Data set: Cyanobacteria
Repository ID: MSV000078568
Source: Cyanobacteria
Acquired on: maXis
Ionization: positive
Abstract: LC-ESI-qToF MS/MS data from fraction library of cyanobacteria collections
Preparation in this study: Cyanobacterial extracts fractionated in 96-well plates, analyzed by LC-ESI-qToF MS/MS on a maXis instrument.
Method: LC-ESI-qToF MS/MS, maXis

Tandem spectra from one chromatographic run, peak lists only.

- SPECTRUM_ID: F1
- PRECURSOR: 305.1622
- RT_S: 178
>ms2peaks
121.1031: 27
162.0979: 27
173.1007: 42
230.1603: 33
231.0929: 28
245.0244: 27
257.0438: 27
271.1733: 30
276.1347: 30
303.1556: 100
END

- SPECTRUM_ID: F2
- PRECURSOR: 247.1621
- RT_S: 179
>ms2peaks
137.0608: 9
173.0974: 7
176.0822: 7
177.0910: 11
179.1066: 9
191.1066: 100
192.1091: 12
205.1224: 64
206.1267: 6
245.1521: 7
END

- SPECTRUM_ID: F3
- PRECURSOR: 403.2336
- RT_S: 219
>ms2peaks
188.1425: 13
203.1440: 11
269.9226: 13
321.0039: 12
341.2071: 19
365.1462: 13
373.7338: 12
381.8766: 12
401.2276: 100
401.3067: 17
END

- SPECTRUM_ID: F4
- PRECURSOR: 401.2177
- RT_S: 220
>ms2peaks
152.1135: 44
212.9058: 50
249.0878: 48
288.1787: 44
290.1450: 44
319.1561: 46
335.2213: 46
339.9346: 44
399.2125: 100
399.2620: 85
END

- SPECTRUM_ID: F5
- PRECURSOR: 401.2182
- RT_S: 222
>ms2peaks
135.1156: 23
183.1261: 21
194.9093: 23
195.1122: 24
276.1309: 23
321.1712: 27
322.0528: 26
341.2138: 39
374.1145: 29
399.2101: 100
END

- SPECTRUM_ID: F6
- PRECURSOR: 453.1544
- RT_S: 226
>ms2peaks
157.0273: 85
190.0857: 81
195.0735: 91
203.0533: 83
262.0550: 81
286.2124: 81
287.0615: 100
365.1501: 96
395.0876: 91
451.2249: 94
END

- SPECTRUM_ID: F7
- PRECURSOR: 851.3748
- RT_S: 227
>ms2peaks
228.9599: 3
373.8644: 4
437.1451: 3
437.1933: 100
438.1967: 30
439.1986: 11
533.9736: 4
685.0278: 5
781.5791: 4
809.0120: 3
END

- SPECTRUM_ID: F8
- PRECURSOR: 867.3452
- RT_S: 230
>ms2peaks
327.1190: 7
438.1882: 9
453.1666: 100
454.1693: 19
455.1612: 12
456.1689: 12
527.8463: 7
730.6321: 7
789.7787: 7
820.1329: 8
END

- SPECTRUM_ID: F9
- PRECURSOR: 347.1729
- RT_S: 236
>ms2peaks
152.0789: 32
175.1092: 31
205.1400: 27
249.1817: 29
267.1567: 32
271.1335: 32
283.1998: 31
345.0795: 27
345.1613: 71
345.2357: 100
END

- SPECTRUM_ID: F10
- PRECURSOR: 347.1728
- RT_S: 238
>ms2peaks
137.0937: 35
149.0954: 47
183.1260: 36
185.1011: 34
199.1217: 40
213.1611: 33
220.9425: 30
257.2080: 31
345.1722: 48
345.2441: 100
END

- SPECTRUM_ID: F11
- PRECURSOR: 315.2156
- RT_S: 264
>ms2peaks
160.8031: 56
165.1297: 50
185.0814: 56
188.0689: 65
189.1732: 59
203.1810: 47
254.8627: 51
289.9111: 50
308.1630: 52
313.2022: 100
END

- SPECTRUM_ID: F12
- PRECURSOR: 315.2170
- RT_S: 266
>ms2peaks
101.9202: 65
191.9670: 57
197.1357: 55
213.1612: 60
225.0647: 57
230.8912: 80
241.1578: 56
249.1786: 85
255.9406: 57
313.2092: 100
END

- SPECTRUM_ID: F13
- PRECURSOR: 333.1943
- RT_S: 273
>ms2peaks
107.0873: 52
135.0135: 53
247.0777: 54
248.1487: 53
257.1162: 64
257.1513: 53
260.9278: 52
286.9123: 63
316.1826: 48
331.1958: 100
END

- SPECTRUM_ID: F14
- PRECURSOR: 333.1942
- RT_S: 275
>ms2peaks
119.0810: 41
201.1262: 44
250.9407: 42
263.9296: 61
270.9137: 43
274.0972: 47
281.6978: 41
289.1756: 41
291.0977: 53
331.1818: 100
END

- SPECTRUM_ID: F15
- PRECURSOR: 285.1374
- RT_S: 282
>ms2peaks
134.1014: 55
167.1091: 55
187.1085: 54
187.1738: 56
189.1695: 60
193.1621: 100
193.9734: 63
197.1517: 61
226.1161: 64
251.2043: 56
END

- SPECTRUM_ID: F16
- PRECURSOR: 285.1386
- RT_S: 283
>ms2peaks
105.0742: 73
109.1013: 77
139.1343: 95
155.0847: 73
158.9602: 74
160.0913: 67
161.1313: 100
191.1344: 77
193.9262: 73
272.9312: 74
END

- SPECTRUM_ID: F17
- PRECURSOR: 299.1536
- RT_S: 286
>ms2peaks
107.0461: 52
133.0881: 70
135.1176: 100
151.1107: 74
182.1359: 57
220.9273: 60
221.1628: 70
224.0115: 59
257.2544: 59
259.0634: 61
END

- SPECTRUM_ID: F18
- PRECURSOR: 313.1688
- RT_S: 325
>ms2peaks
137.1329: 57
158.9679: 49
209.0487: 51
225.0073: 61
232.9283: 100
252.2408: 55
255.9493: 58
272.0478: 59
307.1738: 57
311.2208: 62
END

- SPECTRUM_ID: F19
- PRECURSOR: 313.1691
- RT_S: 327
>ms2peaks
109.1006: 88
140.9181: 87
150.0582: 85
178.8393: 83
232.9335: 92
254.0428: 87
256.2649: 96
269.0626: 94
270.9102: 100
291.9272: 90
END

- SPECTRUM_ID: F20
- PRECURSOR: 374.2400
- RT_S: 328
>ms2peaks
91.0531: 74
113.0459: 71
220.0942: 71
223.0982: 78
268.2636: 68
286.9429: 77
290.6836: 83
295.2037: 72
297.0908: 72
371.8848: 100
END

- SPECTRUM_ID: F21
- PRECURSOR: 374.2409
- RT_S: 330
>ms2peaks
114.0448: 64
152.0519: 100
182.0100: 68
220.0736: 65
222.9557: 68
276.0778: 67
302.0477: 69
329.1793: 72
331.8876: 79
342.2259: 95
END

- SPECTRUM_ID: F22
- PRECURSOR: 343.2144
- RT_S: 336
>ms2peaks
144.9512: 55
168.0398: 55
215.1591: 53
281.1505: 72
283.1663: 71
309.1830: 83
323.1962: 100
325.2210: 76
340.6867: 61
341.2103: 66
END

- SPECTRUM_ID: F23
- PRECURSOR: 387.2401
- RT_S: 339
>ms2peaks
156.9448: 26
283.2164: 26
285.1019: 34
291.8351: 31
327.2413: 33
345.0720: 28
362.0677: 43
384.2325: 28
384.7086: 33
385.2344: 100
END

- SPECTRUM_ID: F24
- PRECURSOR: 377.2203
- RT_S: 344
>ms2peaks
149.0980: 28
161.8391: 26
185.1432: 31
189.1344: 26
226.9494: 26
299.1973: 27
308.7879: 24
319.1848: 100
359.2226: 27
375.2108: 36
END

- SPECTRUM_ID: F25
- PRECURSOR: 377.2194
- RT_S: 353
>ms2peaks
113.0605: 61
124.0507: 65
223.1326: 72
295.1827: 63
297.1281: 65
321.1668: 65
359.2211: 67
375.1330: 66
375.2167: 100
375.2509: 84
END

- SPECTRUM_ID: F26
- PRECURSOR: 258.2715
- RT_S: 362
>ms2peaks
104.0652: 12
114.1318: 12
135.0852: 13
139.9205: 14
186.9265: 12
229.1552: 12
240.0645: 12
256.1143: 17
256.2701: 12
256.2993: 100
END

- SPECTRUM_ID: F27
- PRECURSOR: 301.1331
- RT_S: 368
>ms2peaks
105.0724: 68
143.0905: 64
149.0943: 100
161.1334: 67
179.1056: 61
188.1585: 62
211.7887: 60
245.0814: 60
258.2794: 68
267.2079: 62
END

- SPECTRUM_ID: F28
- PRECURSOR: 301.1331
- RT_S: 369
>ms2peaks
97.1001: 48
135.0819: 40
161.1334: 39
163.1404: 39
220.9288: 41
223.1098: 68
241.1295: 38
258.2785: 100
267.2115: 49
299.2018: 52
END

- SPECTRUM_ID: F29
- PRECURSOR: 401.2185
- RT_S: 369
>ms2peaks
119.0831: 60
186.9238: 63
236.9632: 74
312.0627: 77
337.1908: 60
363.1889: 62
377.9421: 64
399.2175: 96
399.2855: 99
399.3109: 100
END

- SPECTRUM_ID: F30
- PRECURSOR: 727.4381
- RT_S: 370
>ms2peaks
147.1181: 56
289.2129: 51
381.2142: 52
407.0074: 49
419.1818: 100
529.1088: 49
529.3011: 49
646.3199: 51
680.7571: 61
724.5275: 54
END
